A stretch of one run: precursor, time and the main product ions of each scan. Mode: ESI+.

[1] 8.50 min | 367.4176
350.318 | 100; 349.248 | 80; 348.253 | 24; 295.175 | 22; 331.214 | 21; 309.141 | 20; 235.138 | 19; 323.155 | 19; 307.137 | 17; 251.209 | 17

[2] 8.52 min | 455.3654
437.270 | 100; 438.274 | 41; 419.287 | 26; 420.252 | 26; 281.147 | 23; 439.199 | 21; 408.138 | 20; 265.076 | 19; 436.277 | 17; 279.121 | 17

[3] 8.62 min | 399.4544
381.201 | 100; 382.188 | 40; 363.183 | 33; 353.203 | 29; 335.185 | 14; 345.197 | 12; 307.236 | 12; 364.249 | 9; 287.168 | 8; 257.117 | 8

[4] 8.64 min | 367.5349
349.248 | 100; 241.139 | 38; 253.143 | 35; 235.135 | 28; 223.163 | 28; 350.233 | 22; 309.233 | 20; 293.174 | 19; 239.164 | 18; 249.154 | 18

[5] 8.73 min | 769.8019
367.233 | 100; 751.451 | 69; 385.221 | 39; 752.472 | 39; 368.262 | 17; 349.255 | 17; 733.498 | 13; 734.486 | 12; 369.199 | 11; 739.416 | 9

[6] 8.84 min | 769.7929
367.249 | 100; 751.458 | 77; 752.391 | 45; 385.257 | 35; 368.266 | 34; 349.218 | 21; 733.426 | 17; 386.260 | 15; 734.449 | 13; 383.170 | 11

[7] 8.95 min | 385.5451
367.235 | 100; 368.192 | 28; 366.277 | 18; 349.249 | 13; 253.170 | 12; 241.153 | 11; 259.102 | 9; 355.252 | 9; 273.185 | 8; 239.119 | 8

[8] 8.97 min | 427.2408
245.180 | 100; 314.165 | 22; 214.111 | 16; 196.112 | 15; 173.134 | 14; 246.202 | 14; 174.109 | 13; 243.178 | 4; 315.128 | 4

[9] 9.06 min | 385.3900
367.255 | 100; 349.225 | 23; 368.273 | 15; 366.265 | 15; 241.137 | 13; 355.241 | 11; 255.142 | 10; 271.130 | 9; 309.202 | 8; 257.100 | 8

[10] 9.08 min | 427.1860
407.236 | 100; 245.195 | 59; 408.225 | 34; 314.186 | 21; 174.135 | 16; 214.104 | 16; 173.123 | 15; 377.265 | 14; 409.219 | 11; 246.171 | 11

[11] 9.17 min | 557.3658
539.051 | 100; 525.061 | 47; 526.035 | 34; 539.997 | 30; 527.061 | 9; 541.031 | 7; 513.085 | 7

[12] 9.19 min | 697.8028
679.367 | 100; 361.124 | 81; 680.373 | 68; 569.271 | 42; 681.377 | 36; 551.275 | 36; 652.365 | 33; 552.303 | 21; 570.315 | 14; 653.341 | 12

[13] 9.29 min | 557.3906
539.023 | 100; 525.068 | 41; 539.997 | 35; 526.056 | 33; 527.047 | 12; 541.002 | 9; 513.095 | 9; 214.100 | 7; 287.014 | 4

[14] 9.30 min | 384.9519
368.279 | 100; 365.269 | 30; 311.210 | 20; 367.277 | 13; 366.300 | 10; 293.198 | 7; 312.222 | 6; 349.308 | 3

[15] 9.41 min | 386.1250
368.297 | 100; 369.289 | 24; 367.259 | 22; 349.234 | 3

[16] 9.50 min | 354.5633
336.311 | 100; 294.332 | 45; 337.314 | 27; 295.288 | 9

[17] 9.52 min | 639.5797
594.300 | 100; 622.284 | 99; 511.306 | 88; 596.302 | 53; 493.260 | 49; 595.233 | 43; 623.289 | 42; 513.318 | 40; 624.295 | 30; 512.269 | 22

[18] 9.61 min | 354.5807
336.303 | 100; 294.355 | 53; 337.322 | 29; 295.295 | 11

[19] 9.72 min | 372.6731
354.342 | 100; 355.313 | 24; 353.344 | 13

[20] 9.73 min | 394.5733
375.334 | 100; 376.286 | 43; 374.283 | 19; 207.225 | 13; 365.237 | 13; 378.227 | 12; 267.185 | 11; 377.048 | 10; 248.198 | 8; 377.371 | 8

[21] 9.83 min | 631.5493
614.284 | 100; 613.327 | 41; 275.254 | 40; 615.279 | 30; 232.119 | 27; 400.288 | 23; 485.287 | 21; 331.268 | 19; 349.291 | 18; 596.314 | 13

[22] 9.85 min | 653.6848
608.321 | 100; 636.294 | 81; 525.318 | 70; 507.325 | 36; 609.281 | 34; 526.287 | 24; 637.262 | 23; 506.372 | 12; 405.161 | 12; 508.341 | 12

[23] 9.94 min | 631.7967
614.285 | 100; 275.213 | 56; 613.291 | 35; 232.089 | 32; 615.266 | 27; 247.130 | 25; 400.291 | 23; 335.297 | 19; 471.268 | 19; 616.250 | 18

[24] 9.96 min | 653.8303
608.287 | 100; 636.303 | 79; 525.278 | 56; 610.288 | 55; 527.301 | 48; 638.307 | 42; 609.353 | 35; 637.295 | 33; 507.339 | 29; 526.323 | 26

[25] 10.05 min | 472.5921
454.267 | 100; 455.259 | 32; 316.141 | 12; 456.282 | 6; 274.080 | 4

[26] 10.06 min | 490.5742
472.281 | 100; 454.269 | 77; 473.250 | 32; 455.278 | 22; 436.304 | 11; 437.264 | 6; 256.017 | 5; 456.330 | 5; 474.254 | 5; 274.048 | 5

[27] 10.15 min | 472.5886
454.275 | 100; 455.288 | 31; 316.139 | 14; 456.296 | 6; 274.057 | 3

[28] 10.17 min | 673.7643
656.321 | 100; 657.252 | 34; 654.423 | 15; 638.349 | 13; 639.307 | 11; 598.281 | 5; 599.241 | 5; 655.463 | 4; 640.360 | 3; 459.128 | 3

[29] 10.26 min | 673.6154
654.347 | 100; 656.319 | 99; 655.330 | 33; 657.327 | 21; 214.098 | 19; 638.372 | 13; 228.157 | 12; 427.250 | 10; 445.189 | 8; 639.257 | 7

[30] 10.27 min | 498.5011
480.365 | 100; 481.320 | 34; 236.098 | 13; 482.280 | 5

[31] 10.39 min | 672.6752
656.320 | 100; 653.339 | 70; 652.368 | 56; 654.354 | 48; 543.282 | 30; 638.284 | 28; 557.271 | 24; 626.300 | 17; 655.419 | 17; 214.138 | 12

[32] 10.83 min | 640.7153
196.098 | 100; 214.096 | 54; 527.261 | 44; 427.240 | 32; 528.236 | 14; 197.092 | 13; 612.275 | 12; 314.188 | 8; 186.056 | 8; 428.285 | 6

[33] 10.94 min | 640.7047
196.129 | 100; 214.108 | 44; 527.258 | 43; 427.252 | 26; 528.276 | 15; 197.116 | 11; 612.286 | 11; 428.181 | 6; 215.155 | 5; 186.095 | 4

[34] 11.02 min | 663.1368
549.252 | 100; 336.161 | 77; 449.246 | 28; 550.257 | 26; 337.147 | 14; 218.093 | 10; 450.235 | 8; 354.178 | 7; 236.064 | 6; 551.278 | 6

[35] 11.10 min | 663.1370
549.275 | 100; 336.155 | 69; 449.236 | 31; 550.230 | 26; 337.125 | 19; 218.089 | 11; 354.111 | 10; 450.209 | 7; 644.302 | 4; 338.194 | 3

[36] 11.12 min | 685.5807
640.313 | 100; 641.293 | 29; 196.133 | 13; 214.145 | 5; 527.257 | 4; 612.234 | 3

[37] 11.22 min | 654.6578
210.168 | 100; 196.139 | 98; 214.117 | 51; 541.298 | 43; 228.101 | 36; 441.242 | 28; 527.299 | 26; 427.256 | 21; 626.312 | 20; 542.319 | 18

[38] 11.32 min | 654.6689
210.125 | 100; 196.103 | 70; 214.116 | 52; 541.291 | 37; 441.261 | 27; 527.264 | 25; 626.331 | 24; 228.140 | 23; 427.212 | 13; 211.154 | 12

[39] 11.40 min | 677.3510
563.297 | 100; 336.155 | 69; 549.249 | 44; 350.185 | 30; 564.256 | 25; 463.269 | 21; 337.149 | 14; 449.236 | 12; 218.091 | 8; 550.354 | 8

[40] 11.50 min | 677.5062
563.269 | 100; 336.173 | 83; 549.261 | 55; 350.191 | 39; 463.230 | 32; 564.278 | 29; 337.175 | 15; 218.133 | 14; 449.235 | 12; 550.285 | 10

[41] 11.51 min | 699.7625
654.324 | 100; 655.275 | 30; 210.140 | 11; 196.151 | 7; 656.296 | 4; 214.133 | 4; 228.126 | 3; 441.229 | 3

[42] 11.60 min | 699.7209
654.325 | 100; 655.277 | 27; 210.172 | 11; 196.121 | 6; 441.262 | 4; 214.136 | 4

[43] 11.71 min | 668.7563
210.149 | 100; 228.133 | 38; 541.258 | 24; 441.249 | 22; 196.109 | 20; 455.262 | 15; 214.108 | 14; 555.271 | 12; 200.109 | 10; 640.333 | 10

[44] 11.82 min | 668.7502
210.135 | 100; 228.122 | 23; 441.235 | 22; 541.272 | 22; 196.127 | 16; 555.217 | 12; 214.131 | 10; 542.286 | 9; 640.332 | 8; 211.123 | 8

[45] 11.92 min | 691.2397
350.159 | 100; 563.277 | 98; 577.258 | 58; 336.165 | 47; 463.237 | 30; 564.266 | 24; 351.139 | 20; 477.291 | 17; 232.115 | 14; 578.269 | 13

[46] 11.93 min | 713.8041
668.338 | 100; 669.327 | 32; 210.168 | 16; 228.126 | 5; 541.245 | 5; 640.354 | 4; 670.311 | 4

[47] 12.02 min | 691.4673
563.255 | 100; 350.180 | 89; 577.272 | 50; 336.151 | 42; 463.248 | 29; 564.271 | 21; 578.265 | 20; 232.132 | 14; 351.151 | 14; 477.202 | 10

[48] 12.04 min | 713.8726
668.360 | 100; 669.339 | 32; 210.151 | 15; 670.318 | 8; 228.134 | 6; 696.222 | 3

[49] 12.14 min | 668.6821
210.140 | 100; 228.137 | 42; 541.237 | 31; 196.147 | 26; 640.349 | 17; 555.284 | 17; 441.256 | 17; 542.288 | 13; 214.135 | 13; 211.141 | 10

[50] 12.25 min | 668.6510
210.138 | 100; 541.280 | 36; 228.104 | 32; 196.160 | 20; 441.220 | 15; 214.114 | 15; 640.385 | 14; 211.170 | 14; 455.252 | 11; 542.270 | 8

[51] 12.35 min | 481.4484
355.203 | 100; 356.195 | 20; 465.362 | 15; 296.361 | 4

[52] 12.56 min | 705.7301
577.291 | 100; 350.179 | 78; 578.263 | 32; 477.264 | 31; 351.155 | 14; 232.103 | 13; 368.168 | 10; 478.280 | 5; 579.258 | 4; 352.282 | 3

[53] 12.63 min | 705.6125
577.263 | 100; 350.166 | 73; 578.278 | 28; 477.264 | 27; 351.187 | 19; 368.187 | 13; 232.138 | 12; 478.234 | 11; 250.159 | 5; 579.266 | 5

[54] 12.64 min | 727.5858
682.354 | 100; 683.287 | 28; 210.131 | 23; 228.126 | 11; 555.313 | 7; 435.295 | 6; 453.256 | 6; 455.261 | 5; 436.324 | 4

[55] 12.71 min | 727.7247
682.374 | 100; 683.323 | 21; 210.137 | 20; 228.116 | 8; 455.332 | 6; 555.284 | 6; 684.350 | 3

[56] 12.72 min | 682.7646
210.128 | 100; 555.304 | 39; 228.119 | 32; 455.229 | 24; 211.099 | 13; 556.317 | 10; 654.362 | 6; 328.179 | 5; 200.150 | 5; 229.173 | 3

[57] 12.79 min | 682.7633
210.132 | 100; 228.140 | 42; 555.289 | 33; 455.277 | 25; 556.241 | 13; 211.140 | 11; 200.126 | 8; 328.218 | 6; 654.232 | 5

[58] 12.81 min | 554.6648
537.349 | 100; 538.302 | 24; 327.220 | 15; 371.074 | 5; 328.195 | 4; 539.356 | 3

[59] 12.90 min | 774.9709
757.432 | 100; 758.419 | 24; 547.235 | 18; 299.207 | 8; 713.441 | 7; 343.266 | 7; 309.149 | 6; 397.141 | 4; 342.994 | 4; 353.146 | 4

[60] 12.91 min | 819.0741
801.492 | 100; 802.403 | 31; 591.312 | 24; 801.011 | 20; 265.141 | 10; 343.200 | 9; 547.215 | 8; 592.252 | 6; 353.184 | 5; 415.221 | 5

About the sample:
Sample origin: Fungi
Acquired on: amaZon X
Preparation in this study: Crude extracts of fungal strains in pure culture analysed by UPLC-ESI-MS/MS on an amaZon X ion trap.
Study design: Crude extracts of many fungal strains isolated from plant root endosphere were profiled by UPLC-ESI-MS/MS for chemotaxonomy. Each run is a different strain in pure culture.
Method: UPLC-ESI-MS/MS, amaZon X
Setting: root endosphere isolate
Material: crude extract of pure fungal culture
Title: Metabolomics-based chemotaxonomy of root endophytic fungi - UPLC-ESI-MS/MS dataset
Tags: Endophytes, Fungi
